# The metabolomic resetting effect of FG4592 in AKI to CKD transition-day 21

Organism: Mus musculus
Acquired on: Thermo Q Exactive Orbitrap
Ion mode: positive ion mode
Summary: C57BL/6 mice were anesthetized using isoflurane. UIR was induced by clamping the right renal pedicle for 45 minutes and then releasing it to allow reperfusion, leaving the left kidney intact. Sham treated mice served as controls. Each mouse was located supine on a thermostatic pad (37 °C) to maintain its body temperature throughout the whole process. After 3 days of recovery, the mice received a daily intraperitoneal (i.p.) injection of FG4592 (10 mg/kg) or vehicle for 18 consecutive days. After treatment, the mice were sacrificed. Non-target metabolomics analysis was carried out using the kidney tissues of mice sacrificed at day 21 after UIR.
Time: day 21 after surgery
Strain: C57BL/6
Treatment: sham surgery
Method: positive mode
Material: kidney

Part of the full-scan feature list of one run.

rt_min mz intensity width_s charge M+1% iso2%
13.16 120.0 1.1e6 48 - - -
13.16 284.3 5.5e5 7 - - -
13.16 787.7 5.3e5 22 - - -
13.16 146.1 4.9e5 39 - - -
13.16 242.2 2.4e5 6 - - -
13.18 155.0 4.9e6 13 - - -
13.18 156.1 2.7e6 9 1 9 23
13.18 316.3 1.6e6 6 - - -
13.18 350.3 1.1e6 6 - - -
13.18 639.6 8.4e5 7 - - -
13.18 109.0 7.8e5 49 - - -
13.18 316.3 6.0e5 7 - - -
13.18 412.3 5.6e5 6 - - -
13.18 131.1 5.1e5 9 - - -
13.18 217.2 3.2e5 23 - - -
13.21 332.3 5.2e6 10 1 26 -
13.21 226.1 3.9e6 7 1 17 10
13.21 302.3 1.8e6 9 1 20 -
13.21 242.3 1.5e6 6 - - -
13.21 113.0 1.5e6 12 - - -
13.21 99.5 6.5e5 18 - - -
13.21 338.3 5.7e5 10 - - -
13.21 167.0 3.6e5 16 - - -
13.21 269.1 2.4e5 4 - - -
13.23 362.8 4.0e6 6 - - -
13.23 172.2 3.1e6 6 - - -
13.23 159.0 1.4e6 21 - - -
13.23 330.2 1.4e6 5 1 37 -
13.23 723.6 1.4e6 9 - - -
13.23 395.4 9.4e5 12 - - -
13.23 130.1 7.6e5 45 - - -
13.23 680.6 4.9e5 25 - - -
13.23 573.5 4.5e5 36 - - -
13.23 128.1 3.5e5 10 - - -
13.23 404.3 2.9e5 19 - - -
13.23 540.4 2.4e5 8 - - -
13.26 157.0 4.0e6 24 1 15 -
13.26 415.2 1.9e6 8 - - -
13.26 437.2 1.5e6 9 - - -
13.26 256.3 1.4e6 5 - - -
13.26 198.0 1.0e6 36 - - -
13.26 226.0 9.0e5 36 - - -
13.26 111.5 8.3e5 43 - - -
13.26 140.1 6.9e5 16 - - -
13.26 112.5 6.8e5 24 - - -
13.26 141.1 6.1e5 21 - - -
13.26 330.3 4.5e5 8 - - -
13.26 344.3 4.4e5 6 - - -
13.26 133.5 4.4e5 39 - - -
13.26 200.0 3.9e5 45 - - -
13.26 107.1 3.7e5 8 - - -
13.26 167.0 3.3e5 23 - - -
13.26 519.3 2.5e5 8 - - -
13.26 301.1 2.5e5 81 - - -
13.29 296.3 2.3e6 8 1 21 -
13.29 137.0 1.4e6 6 - - -
13.29 88.1 7.6e5 26 - - -
13.29 331.3 5.4e5 8 - - -
13.29 326.3 4.8e5 11 - - -
13.29 209.1 4.8e5 6 - - -
13.29 297.2 4.5e5 11 - - -
13.29 177.1 4.2e5 6 - - -
13.29 317.2 3.9e5 20 - - -
13.29 372.3 3.0e5 12 - - -
13.29 125.1 2.9e5 18 - - -
13.29 116.5 2.5e5 28 - - -
13.29 174.1 2.5e5 13 - - -
13.31 354.3 2.0e6 8 1 26 -
13.31 166.1 1.7e6 12 1 14 -
13.31 130.5 4.5e5 45 - - -
13.31 219.2 3.5e5 24 - - -
13.31 138.1 3.3e5 11 - - -
13.34 155.0 4.2e6 13 - - -
13.34 181.0 3.4e6 39 - - -
13.34 190.0 3.2e6 11 - - -
13.34 116.1 2.4e6 54 1 11 -
13.34 166.0 2.4e6 42 1 10 -
13.34 102.1 2.1e6 36 - - -
13.34 183.0 1.4e6 25 - - -
13.34 196.0 1.4e6 41 - - -
13.34 90.5 1.0e6 14 - - -
13.34 120.1 9.2e5 50 - - -
13.34 314.3 9.0e5 8 - - -
13.34 450.3 8.5e5 12 - - -
13.34 398.4 8.4e5 6 - - -
13.34 109.5 6.3e5 42 - - -
13.34 337.3 5.0e5 32 - - -
13.34 102.1 4.8e5 8 - - -
13.34 167.0 4.5e5 17 - - -
13.34 385.3 4.4e5 14 - - -
13.34 125.5 4.0e5 44 - - -
13.34 144.0 3.7e5 30 - - -
13.34 645.3 3.0e5 14 - - -
13.34 160.1 2.7e5 18 - - -
13.36 132.5 2.8e6 45 - - -
13.36 358.3 2.5e6 6 1 29 -
13.36 142.0 2.2e6 45 - - -
13.36 478.2 2.0e6 8 - - -
13.36 185.0 1.9e6 41 - - -
13.36 784.6 1.5e6 6 1 42 -
